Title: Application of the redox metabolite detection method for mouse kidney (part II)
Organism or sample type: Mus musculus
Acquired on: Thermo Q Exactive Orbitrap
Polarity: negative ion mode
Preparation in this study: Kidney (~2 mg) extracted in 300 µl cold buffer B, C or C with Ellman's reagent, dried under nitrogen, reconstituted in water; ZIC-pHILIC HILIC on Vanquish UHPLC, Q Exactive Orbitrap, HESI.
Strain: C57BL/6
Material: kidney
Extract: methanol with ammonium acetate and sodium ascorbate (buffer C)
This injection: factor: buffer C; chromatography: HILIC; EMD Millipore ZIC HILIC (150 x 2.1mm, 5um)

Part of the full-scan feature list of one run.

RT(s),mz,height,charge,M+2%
475,364.052,7.9e4,-,-
477,163.019,6.9e5,-,-
477,329.073,3.0e5,-,-
477,262.130,2.3e5,1,-
477,244.023,1.5e5,-,-
477,357.180,1.3e5,1,-
477,248.700,1.2e5,-,-
477,460.167,1.1e5,1,-
478,132.868,4.6e5,-,-
478,117.019,4.5e5,-,-
478,135.024,2.6e5,-,-
478,201.052,1.8e5,-,-
478,246.110,1.7e5,-,-
478,809.126,1.5e5,-,-
478,353.054,1.2e5,-,-
478,178.109,1.1e5,-,-
478,166.033,1.1e5,-,-
478,352.125,1.0e5,1,-
478,395.154,9.5e4,-,-
478,404.557,9.5e4,-,-
478,383.204,8.0e4,-,-
478,350.054,7.7e4,-,-
480,208.986,7.9e5,-,-
480,299.062,7.3e5,1,-
480,296.135,4.0e5,1,-
480,255.032,3.0e5,3,-
480,272.054,1.4e5,-,-
480,357.068,1.3e5,-,-
480,352.052,1.3e5,-,-
480,116.035,1.3e5,-,-
480,360.107,1.2e5,-,-
480,263.058,1.1e5,-,-
480,547.146,8.9e4,-,-
481,158.119,5.2e5,-,-
481,808.122,4.8e5,-,-
481,99.045,1.6e5,-,-
481,112.987,1.2e5,-,-
481,344.036,1.1e5,-,-
481,381.543,9.7e4,-,-
481,317.032,8.7e4,-,-
481,326.074,8.1e4,-,-
482,303.058,1.6e5,1,-
483,197.808,3.6e5,-,-
483,220.119,2.8e5,-,-
483,308.067,2.7e5,1,37
483,92.928,2.6e5,-,-
483,287.125,2.3e5,-,-
483,341.019,2.3e5,-,-
483,74.962,1.7e5,-,-
483,325.071,1.4e5,-,-
483,229.997,1.3e5,-,-
483,226.939,1.1e5,-,-
483,254.033,1.0e5,-,-
483,116.983,8.6e4,-,-
483,239.060,7.9e4,-,-
484,75.009,6.0e5,-,-
484,321.044,4.2e5,-,-
484,271.067,4.1e5,-,-
484,419.092,2.6e5,-,-
484,164.039,2.5e5,-,-
484,94.925,1.9e5,-,-
484,257.114,1.5e5,-,-
484,282.252,9.0e4,-,-
484,359.099,8.3e4,-,-
484,160.025,7.7e4,-,-
486,245.114,7.4e5,1,-
486,280.056,7.4e5,-,-
486,311.062,5.7e5,1,-
486,311.051,2.4e5,-,-
486,215.033,2.3e5,-,-
486,102.056,2.2e5,-,-
486,213.905,1.7e5,-,-
486,269.053,1.5e5,-,-
486,377.124,1.4e5,-,-
486,230.072,1.4e5,-,-
486,244.130,1.2e5,-,-
486,249.025,1.2e5,-,-
486,378.098,1.2e5,-,-
486,147.021,1.1e5,-,-
486,229.000,1.0e5,-,-
486,350.054,7.9e4,-,-
486,246.057,7.8e4,-,-
487,332.147,1.4e5,-,-
487,315.057,5.9e5,1,-
487,192.989,3.8e5,-,-
487,210.983,3.2e5,-,-
487,368.158,2.6e5,1,-
487,301.104,2.5e5,1,-
487,199.805,2.0e5,-,-
487,157.012,1.9e5,-,-
487,313.023,1.7e5,-,-
487,194.986,1.4e5,-,-
487,97.973,1.2e5,-,-
487,174.097,1.2e5,-,-
487,345.068,1.2e5,-,-
487,320.129,9.1e4,-,-
487,412.073,7.9e4,-,-
487,270.045,7.8e4,-,-
488,289.037,5.8e5,1,-
488,226.012,4.8e5,-,-
488,216.993,3.5e5,-,-
488,211.909,2.9e5,-,-
488,239.004,2.8e5,-,-
488,297.047,2.2e5,-,-
488,288.041,1.9e5,-,-
488,112.987,1.7e5,-,-
488,332.125,1.6e5,-,-
488,303.034,1.6e5,-,-
488,323.043,1.6e5,-,-
488,125.900,1.3e5,-,-
488,238.007,1.0e5,-,-
488,421.088,9.5e4,-,-
488,363.160,9.4e4,-,-
488,334.992,9.3e4,-,-
488,254.033,8.0e4,-,-
490,182.988,8.0e5,-,-
490,341.147,5.9e5,1,-
490,196.985,2.1e5,-,-
490,293.049,1.8e5,-,-
490,283.056,1.7e5,-,-
490,385.110,1.3e5,-,-
490,257.078,1.2e5,-,-
490,323.008,1.2e5,-,-
490,322.047,9.4e4,-,-
490,316.402,9.1e4,-,-
490,276.018,9.1e4,-,-
490,359.024,8.9e4,-,-
491,193.943,1.6e5,-,-
491,386.140,1.3e5,-,-
491,158.127,1.1e5,-,-
491,303.002,9.4e4,-,-
491,255.032,8.3e4,-,-
491,355.125,8.3e4,-,-
493,217.049,5.5e5,-,-
493,325.095,5.3e5,1,-
493,96.977,3.4e5,-,-
493,371.047,3.0e5,-,-
493,202.973,2.8e5,-,-
493,219.046,2.3e5,-,-
493,391.065,1.6e5,-,-
493,259.130,1.6e5,-,-
493,181.994,1.4e5,-,-
493,324.099,1.3e5,-,-
493,147.021,1.1e5,-,-
493,154.999,9.2e4,-,-
494,145.008,7.1e5,-,-
494,145.021,7.0e5,-,-
494,296.952,6.7e5,-,-
494,298.948,3.2e5,1,19
494,279.233,3.0e5,-,-
494,202.943,2.0e5,-,-
494,316.068,1.4e5,3,-
494,331.029,1.1e5,-,-
494,158.994,1.0e5,-,-
494,204.939,9.4e4,-,-
494,305.015,9.3e4,-,-
494,144.968,9.3e4,-,-
494,348.124,8.4e4,-,-
496,144.007,8.0e5,-,-
496,292.039,4.2e5,1,-
496,437.026,2.8e5,1,-
496,134.047,2.7e5,-,-
496,312.168,1.8e5,-,-
496,222.992,1.6e5,-,-
496,125.900,1.6e5,-,-
496,253.093,1.2e5,-,-
496,313.018,1.2e5,-,-
496,313.057,1.1e5,-,-
496,225.099,9.6e4,-,-
496,244.167,8.6e4,-,-
496,182.964,7.7e4,-,-
497,274.130,2.4e5,-,-
497,94.982,1.1e5,-,-
497,145.062,9.5e4,-,-
497,110.025,9.1e4,-,-
497,166.044,8.2e4,-,-
499,381.085,3.8e5,1,-
499,286.038,3.1e5,2,-
499,273.109,2.2e5,1,-
499,307.031,1.8e5,1,-
499,183.076,1.4e5,-,-
499,285.062,1.1e5,-,-
499,160.025,1.1e5,-,-
499,266.999,9.4e4,-,-
499,293.040,9.1e4,-,-
499,154.088,8.4e4,-,-
500,345.024,1.4e5,-,-
500,166.975,4.4e5,-,-
500,123.902,4.3e5,-,-
500,372.124,4.1e5,-,-
500,594.063,2.4e5,1,-
500,239.017,1.3e5,-,-
500,303.120,9.9e4,-,-
500,341.093,9.4e4,-,-
502,335.079,1.5e5,1,-
502,208.010,1.4e5,-,-
502,116.072,1.4e5,-,-
502,325.041,1.0e5,-,-
502,96.985,8.0e4,-,-
502,350.103,7.9e4,-,-
503,288.120,6.3e5,-,-
503,319.031,4.4e5,1,-
503,203.054,3.4e5,-,-
503,145.021,3.4e5,-,-
503,289.141,1.7e5,-,-
503,138.020,1.1e5,-,-
503,380.089,1.1e5,-,-
503,353.037,1.1e5,-,-
503,336.058,9.4e4,-,-
503,391.030,8.8e4,-,-
503,349.037,8.0e4,-,-
504,315.396,1.7e5,-,-
505,96.977,2.5e5,-,-
505,93.035,1.6e5,-,-
505,175.044,1.5e5,-,-
505,396.061,1.3e5,-,-
505,163.062,1.2e5,-,-
505,348.088,9.6e4,-,-
505,191.039,9.5e4,-,-
505,359.158,9.3e4,-,-
505,143.557,8.1e4,-,-
506,172.958,2.2e5,-,-
506,371.137,1.3e5,-,-
506,114.020,1.2e5,-,-
506,285.046,1.2e5,-,-
506,356.056,1.2e5,-,-
506,259.166,1.1e5,-,-
506,320.063,9.9e4,-,-
506,130.051,8.0e4,-,-
508,99.009,7.3e5,-,-
508,250.039,5.8e5,1,6
508,320.092,3.9e5,1,-
508,290.088,1.5e5,1,-
508,122.968,1.1e5,-,-
508,289.124,1.1e5,-,-
508,387.225,1.0e5,-,-
508,442.067,8.8e4,-,-
508,307.061,8.2e4,-,-
508,261.097,8.2e4,-,-
508,188.939,8.2e4,-,-
509,376.137,2.3e5,1,-
509,284.125,3.4e5,-,-
509,144.976,1.4e5,-,-
509,112.040,1.2e5,-,-
509,125.900,1.2e5,-,-
509,293.045,1.1e5,-,-
509,366.068,1.1e5,-,-
510,369.121,2.7e5,-,-
510,431.143,1.1e5,-,-
511,305.052,3.7e5,1,-
511,264.018,2.2e5,-,-
511,198.088,2.1e5,-,-
511,176.056,1.8e5,-,-
511,297.121,1.5e5,-,-
511,325.071,1.3e5,1,-
511,213.002,1.1e5,-,-
511,159.066,1.0e5,-,-
511,216.088,1.0e5,-,-
511,368.125,8.9e4,-,-
512,84.009,5.5e5,-,-
512,347.026,2.4e5,1,-
512,156.943,1.0e5,-,-
512,277.057,8.9e4,-,-
512,267.066,8.0e4,-,-
514,143.035,5.8e5,-,-
514,205.160,1.2e5,-,-
515,142.999,6.3e5,-,-
515,127.999,3.5e5,-,-
515,83.014,2.2e5,-,-
515,152.981,1.8e5,-,-
515,236.005,1.2e5,-,-
515,125.900,1.1e5,-,-
515,275.054,1.1e5,-,-
515,226.039,1.1e5,-,-
515,232.094,1.0e5,-,-
515,172.073,9.7e4,-,-
515,220.029,8.0e4,-,-
515,98.025,7.8e4,-,-
516,237.099,1.1e5,-,-
517,254.015,7.1e5,1,-
517,146.046,3.2e5,-,-
517,368.158,2.8e5,-,-
517,174.013,2.4e5,-,-
517,419.179,1.7e5,1,-
517,141.980,1.4e5,-,-
517,254.697,1.2e5,-,-
517,427.127,1.1e5,-,-
517,361.007,1.1e5,-,-
517,294.994,9.9e4,-,-
517,398.058,9.7e4,-,-
517,239.077,8.1e4,-,-
517,91.040,7.8e4,-,-
518,431.105,8.9e4,-,-
518,189.088,7.3e5,-,-
518,323.079,4.3e5,1,-
518,153.017,2.6e5,-,-
518,380.048,1.9e5,-,-
518,249.025,1.3e5,-,-
518,322.083,1.1e5,-,-
518,282.034,1.0e5,-,-
518,265.148,1.0e5,-,-
518,370.100,1.0e5,-,-
518,112.012,8.7e4,-,-
518,293.052,8.0e4,-,-
520,141.017,4.0e5,-,-
520,242.052,2.3e5,-,-
520,292.067,2.2e5,-,-
520,195.041,2.0e5,-,-
520,200.054,1.3e5,-,-
520,349.144,8.7e4,-,-
520,154.015,8.4e4,-,-
520,134.047,8.2e4,-,-
520,385.117,8.0e4,-,-
520,277.033,7.8e4,-,-
521,461.131,9.9e4,-,-
521,387.079,7.1e5,1,-
521,318.131,6.0e5,1,-
521,219.071,5.8e5,-,-
521,218.031,4.5e5,-,-
521,359.120,4.4e5,-,-
521,310.078,4.1e5,1,-
521,90.971,3.5e5,-,-
521,353.074,3.4e5,1,-
521,401.058,3.3e5,-,-
521,191.067,2.4e5,-,-
521,380.073,1.9e5,-,-
521,125.024,1.8e5,-,-
521,346.090,1.4e5,-,-
521,435.079,1.2e5,-,-
521,203.020,1.1e5,-,-
521,188.020,1.0e5,-,-
521,210.034,9.8e4,-,-
521,343.089,9.7e4,-,-
521,133.087,9.4e4,-,-
522,351.074,2.3e5,-,-
522,396.096,1.2e5,-,-
522,335.043,1.2e5,-,-
522,333.064,1.1e5,-,-
523,366.110,6.7e5,-,-
523,352.094,6.4e5,-,-
523,357.068,6.2e5,1,-
523,382.105,6.1e5,-,-
523,283.030,4.8e5,-,-
523,148.033,3.7e5,-,-
523,245.013,3.6e5,-,-
523,397.080,2.7e5,-,-
523,216.036,2.6e5,-,-
523,547.169,2.5e5,1,-
523,333.047,2.4e5,-,-
523,311.062,2.1e5,-,-
523,299.025,1.7e5,-,-
523,394.080,1.6e5,-,-
523,463.093,1.6e5,1,-
523,395.065,1.6e5,-,-
523,378.086,1.5e5,-,-
523,187.022,1.5e5,-,-
523,177.040,1.4e5,-,-
523,205.053,1.3e5,-,-
523,265.056,1.3e5,-,-
523,269.014,1.3e5,-,-
523,72.017,1.3e5,-,-
523,405.089,1.1e5,-,-
523,105.936,9.0e4,-,-
523,686.104,8.6e4,1,-
523,144.039,8.0e4,-,-
524,375.079,1.3e5,-,-
524,193.072,4.0e5,-,-
524,334.126,3.7e5,-,-
524,219.572,2.1e5,-,-
524,176.044,1.9e5,-,-
524,119.054,1.8e5,-,-
524,411.062,1.5e5,-,-
524,74.025,1.3e5,-,-
524,123.061,1.2e5,-,-
524,407.071,1.1e5,-,-
524,144.030,1.1e5,-,-
524,88.012,9.4e4,-,-
524,211.084,8.5e4,-,-
524,255.990,8.3e4,-,-
524,475.057,8.2e4,-,-
524,399.096,8.1e4,-,-
525,378.073,3.4e5,-,-
525,149.046,2.9e5,-,-
525,369.085,2.1e5,1,-
525,339.074,1.7e5,-,-
525,440.051,1.7e5,-,-
525,171.103,1.3e5,-,-
525,305.064,1.3e5,-,-
525,130.999,1.2e5,-,-
525,155.059,9.0e4,-,-
525,173.987,9.0e4,-,-
525,260.041,8.2e4,-,-
527,328.078,2.1e5,-,-
527,610.611,2.0e5,1,-
527,120.038,1.3e5,-,-
527,78.959,1.3e5,-,-
527,283.114,1.2e5,-,-
527,310.115,1.1e5,-,-
527,386.159,1.0e5,-,-
527,224.065,1.0e5,-,-
